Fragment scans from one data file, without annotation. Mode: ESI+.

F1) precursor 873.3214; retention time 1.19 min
277.1696:5 295.1802:100

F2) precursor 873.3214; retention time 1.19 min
277.1700:5 295.1803:100

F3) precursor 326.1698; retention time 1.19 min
231.1120:100 232.1155:13 326.1698:55

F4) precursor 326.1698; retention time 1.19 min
92.0293:23 110.0711:21 280.1651:100 326.1702:87

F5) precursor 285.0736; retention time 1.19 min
246.0665:35 285.0736:100

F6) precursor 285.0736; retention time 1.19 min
79.0217:94 167.0704:32 207.0602:53 216.0652:83 246.0659:100

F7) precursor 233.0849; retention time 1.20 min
233.0849:100

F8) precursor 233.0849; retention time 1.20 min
62.0189:90 84.9598:77 92.0244:63 92.0303:61 150.9506:64 154.9462:69 180.9841:82 223.9433:100

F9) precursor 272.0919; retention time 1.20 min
233.0849:28 253.5982:7 272.0919:100

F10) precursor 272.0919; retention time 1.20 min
62.0191:31 88.9528:26 149.9628:47 193.9529:73 211.9629:61 233.0854:100

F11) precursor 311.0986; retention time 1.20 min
87.0440:8 158.9959:9 172.9516:8 176.0694:25 185.0385:21 190.9617:10 232.9547:9 233.0852:100

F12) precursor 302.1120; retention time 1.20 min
229.1797:27 262.0984:17 263.1056:44 302.1120:100

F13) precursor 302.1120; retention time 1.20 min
61.0114:7 62.0192:85 71.9299:9 72.9377:5 90.9480:5 151.9589:9 161.9432:9 179.9536:15 223.9435:100 241.9540:24

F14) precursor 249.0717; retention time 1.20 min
249.0717:100

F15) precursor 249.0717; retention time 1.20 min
69.0705:42 79.0216:24 92.0266:22 187.0011:45 188.9248:38 188.9966:43 210.0651:100

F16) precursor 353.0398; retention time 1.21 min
249.0717:28 275.0255:9 288.0787:25 316.0525:8 353.0399:100

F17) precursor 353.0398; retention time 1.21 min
56.9655:40 74.9759:3 134.9787:73 152.9893:100 171.0000:21 189.0432:6 215.0231:8 233.0332:26 275.0256:61 293.0364:59

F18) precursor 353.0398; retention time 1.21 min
56.9655:42 134.9787:66 152.9893:100 170.9999:16 189.0437:5 215.0225:7 233.0330:25 275.0256:59 293.0364:56

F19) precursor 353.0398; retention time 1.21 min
56.9655:34 92.0276:15 134.9788:72 152.9894:100 171.0000:17 215.0229:8 233.0331:31 275.0258:50 293.0365:58

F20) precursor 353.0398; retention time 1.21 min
56.9655:38 92.0290:47 134.9786:80 152.9893:100 233.0338:44 275.0257:72 293.0371:62

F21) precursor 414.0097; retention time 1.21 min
92.0281:50 151.9588:57 195.9488:100 213.9589:83 368.0053:47 386.0153:86

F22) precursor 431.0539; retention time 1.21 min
56.9654:24 134.9787:64 152.9894:100 163.0391:14 171.0001:17 215.0224:10 233.0329:32 275.0252:74 293.0363:87 353.0403:18

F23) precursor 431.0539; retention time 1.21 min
56.9656:26 92.0290:37 134.9786:63 152.9893:100 163.0386:32 233.0332:36 275.0255:71 293.0373:51 353.0396:21

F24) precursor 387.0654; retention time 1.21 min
295.1802:100 296.1832:20 297.1962:11 298.1991:2

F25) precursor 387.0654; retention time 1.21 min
79.0216:15 139.0388:100 140.0422:6 266.9109:5 272.0356:5 281.0406:14 318.0579:11 345.0282:16 348.0588:20 363.0380:14

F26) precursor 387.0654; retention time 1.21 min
79.0218:13 139.0389:100 140.0424:7 248.8996:5 281.0396:13 308.9031:5 318.0559:8 345.0277:11 348.0579:26 363.0384:17

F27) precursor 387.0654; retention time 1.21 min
79.0216:28 139.0389:100 248.9003:13 266.9114:11 281.0406:13 318.0579:9 345.0276:12 348.0583:30 357.0638:9 363.0366:12

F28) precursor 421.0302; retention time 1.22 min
92.0252:49 254.0105:34 255.9731:31 314.0141:100 343.0229:30 361.0278:84

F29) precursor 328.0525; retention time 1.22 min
194.0813:100 195.0874:24 234.0738:60 262.1435:28 328.0525:100

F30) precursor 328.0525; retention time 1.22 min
240.0555:100 268.0495:91 286.0597:84

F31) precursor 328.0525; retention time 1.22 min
92.0266:100 240.0538:79 268.0501:78

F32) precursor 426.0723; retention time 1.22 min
426.0723:100

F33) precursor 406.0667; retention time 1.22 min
131.0856:48 175.1481:46 209.1177:91 240.0552:52 268.0488:57 286.0604:48 328.0521:100

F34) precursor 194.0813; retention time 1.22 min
194.0813:100

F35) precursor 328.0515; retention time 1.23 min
92.0276:100 268.0466:66

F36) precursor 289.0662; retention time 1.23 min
288.0598:9 289.0662:100

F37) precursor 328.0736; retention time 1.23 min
288.0598:9 289.0662:100 297.0527:42 328.0735:84

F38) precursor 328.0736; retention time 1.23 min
79.0217:6 147.0441:11 163.0390:100 164.0424:8 173.0125:24 191.0228:13 233.0336:7 250.0594:45 259.0651:23 289.0662:15

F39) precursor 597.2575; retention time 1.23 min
226.1075:32 396.1194:26 536.2703:46 537.2734:13 597.2575:100

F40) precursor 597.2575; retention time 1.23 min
79.0218:100 92.0278:11 247.1330:9 265.1438:20

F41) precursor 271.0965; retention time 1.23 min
271.0965:100

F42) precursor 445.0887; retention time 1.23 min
271.0965:74 273.0920:14 398.1138:32 445.0887:100

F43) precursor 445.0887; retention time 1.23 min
85.0289:42 303.0502:66 334.0627:100 364.0656:50

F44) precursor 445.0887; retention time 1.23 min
79.0217:48 85.0287:73 303.0502:82 334.0624:100

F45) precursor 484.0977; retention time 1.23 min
445.0887:43 445.5903:18 484.0977:100

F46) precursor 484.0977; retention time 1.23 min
71.0497:23 85.0287:32 303.0508:66 334.0629:100 364.0628:46 377.0182:44 395.0291:20

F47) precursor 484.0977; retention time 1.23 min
71.0497:34 85.0290:34 92.0272:36 139.0390:46 303.0511:72 334.0614:100 364.0635:77 377.0175:62 445.0913:35

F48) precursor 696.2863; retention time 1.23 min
92.0270:19 137.0599:22 271.0960:100

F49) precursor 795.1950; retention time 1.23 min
795.1988:100

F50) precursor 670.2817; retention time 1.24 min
670.2817:100

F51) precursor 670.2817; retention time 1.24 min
92.0285:16 112.0506:100 201.1264:14 538.2394:26

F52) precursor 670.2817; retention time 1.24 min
92.0284:49 112.0503:100

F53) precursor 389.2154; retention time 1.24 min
133.1012:66 209.1535:100

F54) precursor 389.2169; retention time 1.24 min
176.0087:100 177.0063:20 179.0170:16 183.9948:16 240.9874:35 256.9598:53 273.9625:24 295.1805:22 301.9575:51 319.0015:30

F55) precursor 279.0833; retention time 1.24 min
176.0088:100 177.0063:17 179.0171:10 183.9949:13 191.9776:9 219.0101:11 240.9875:42 247.0050:7 256.9599:61 273.9626:26

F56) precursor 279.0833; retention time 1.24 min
79.0217:100 116.0053:26 146.0069:17

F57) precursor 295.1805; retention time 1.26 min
277.1700:10 295.1805:100

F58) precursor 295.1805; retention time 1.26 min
234.9893:11 295.1811:100

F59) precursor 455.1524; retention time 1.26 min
455.1513:100

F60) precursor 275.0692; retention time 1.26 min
79.0216:23 97.0287:18 151.9583:19 152.9612:25 170.0330:18 195.9485:27 196.9506:49 214.9611:36 236.0628:100 245.0679:75
